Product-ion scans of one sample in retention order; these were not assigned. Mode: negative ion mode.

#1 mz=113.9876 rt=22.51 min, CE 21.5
57.0331 4
59.0487 4
68.9943 100
69.9976 94
97.9299 27
113.9876 18

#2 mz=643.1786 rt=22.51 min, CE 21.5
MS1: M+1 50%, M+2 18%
70.0626 4
70.0667 16
100.9321 21
115.9193 43
158.9745 100
362.8691 2
550.7357 2
558.5570 2

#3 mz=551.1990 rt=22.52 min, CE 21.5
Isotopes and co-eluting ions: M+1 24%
68.9942 10
69.9526 3
69.9566 18
112.9842 100

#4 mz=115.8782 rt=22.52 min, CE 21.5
71.0818 5
99.9243 100
115.8804 5

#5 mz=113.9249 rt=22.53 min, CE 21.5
57.0329 1
59.0487 2
68.9943 49
69.9976 41
97.9298 11
113.9249 100

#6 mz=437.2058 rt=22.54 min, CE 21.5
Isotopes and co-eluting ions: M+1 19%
68.9942 8
112.9843 100
137.0014 2
205.8419 2
258.7133 2
418.0259 2

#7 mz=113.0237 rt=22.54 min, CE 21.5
68.9943 100

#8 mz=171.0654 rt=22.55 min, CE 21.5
68.8964 100
68.9006 47
71.8994 5
109.0645 6
127.0752 47
127.1117 8
171.0650 24

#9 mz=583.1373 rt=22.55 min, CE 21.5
69.9641 100
98.9476 22
100.9321 16
115.9194 43
144.9225 75
314.9097 10
338.2193 11
379.6761 11
391.9696 10

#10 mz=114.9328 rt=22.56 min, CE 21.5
68.9943 16
71.0122 2
97.9298 11
99.9243 65
114.9328 100

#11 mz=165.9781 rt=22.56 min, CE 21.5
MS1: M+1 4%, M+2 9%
57.9743 1
113.8466 1
165.9781 100

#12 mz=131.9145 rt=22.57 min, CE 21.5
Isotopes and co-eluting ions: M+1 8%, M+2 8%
99.9243 6
100.9321 6
115.9193 100

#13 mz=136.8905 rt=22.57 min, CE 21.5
71.0531 11
93.0332 37
136.8905 100

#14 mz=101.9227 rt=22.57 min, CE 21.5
99.9244 100
101.9227 95

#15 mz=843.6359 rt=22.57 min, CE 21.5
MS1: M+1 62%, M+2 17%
70.8833 50
70.8875 100
117.9737 21
245.8378 22
492.3380 23
604.4846 21
810.7703 22

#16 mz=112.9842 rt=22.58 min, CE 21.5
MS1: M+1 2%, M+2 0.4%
68.9942 100
112.9842 8

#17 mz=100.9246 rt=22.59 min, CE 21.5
70.9036 7
100.9246 100

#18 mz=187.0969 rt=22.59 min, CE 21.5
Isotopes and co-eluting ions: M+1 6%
59.0121 2
69.0220 2
99.9244 4
115.9194 4
116.9272 3
125.0958 44
126.0994 3
142.8969 11
143.0698 4
143.8977 15
158.8919 20
159.8928 25
169.0859 2
187.0969 100

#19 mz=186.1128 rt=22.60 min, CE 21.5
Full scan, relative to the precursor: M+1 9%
125.0960 56
139.8875 5
141.9040 5
142.1224 3
142.8967 18
158.8924 22
186.1127 100

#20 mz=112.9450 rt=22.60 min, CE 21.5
68.9942 100

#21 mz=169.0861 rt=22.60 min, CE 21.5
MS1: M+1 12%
57.8969 5
71.0485 7
97.0641 5
125.0594 13
125.0959 100
134.1750 5
169.0859 41

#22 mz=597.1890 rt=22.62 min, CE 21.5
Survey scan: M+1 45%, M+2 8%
81.8736 3
94.1102 3
100.9322 22
112.9842 14
115.9195 46
158.9745 100
180.1592 3
314.2428 3
458.8768 3

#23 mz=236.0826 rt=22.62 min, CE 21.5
91.9300 22
103.9187 23
107.9248 13
145.9297 7
169.0910 7
174.0083 24
176.0244 81
178.0400 100
198.1233 6
203.9406 14
204.9402 13
236.0832 23

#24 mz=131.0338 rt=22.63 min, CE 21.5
85.0643 13
87.0436 42
98.9381 7
99.9245 28
113.9249 100
131.0335 17

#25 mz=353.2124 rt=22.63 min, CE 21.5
53.7966 3
62.1894 2
69.4679 36
120.1682 2
139.7021 3
163.1143 3
229.4542 3
353.2121 100

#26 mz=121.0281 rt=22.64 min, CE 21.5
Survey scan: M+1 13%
115.8486 3
117.8611 3
121.0281 100

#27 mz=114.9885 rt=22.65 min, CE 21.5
68.9942 21
97.9299 14
99.9243 100

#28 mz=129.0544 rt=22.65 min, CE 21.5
84.9374 39
85.0281 80
99.9242 100
101.0229 25
129.0539 31

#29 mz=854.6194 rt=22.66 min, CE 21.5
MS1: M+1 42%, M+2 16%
100.9320 16
115.9193 47
158.9745 100
776.5413 2

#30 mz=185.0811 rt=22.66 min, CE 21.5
88.0154 8
97.0646 10
125.0959 28
138.8905 15
140.8987 65
141.0908 86
156.8936 100
185.0814 60

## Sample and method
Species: Solanum lycopersicum
Acquired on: Thermo Q Exactive Plus Orbitrap
Strain: Moneymaker
Treatment: hypoxia (48 h waterlogging)
Extract: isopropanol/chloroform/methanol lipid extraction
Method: C30 reversed phase, negative mode
Material: roots
Sample: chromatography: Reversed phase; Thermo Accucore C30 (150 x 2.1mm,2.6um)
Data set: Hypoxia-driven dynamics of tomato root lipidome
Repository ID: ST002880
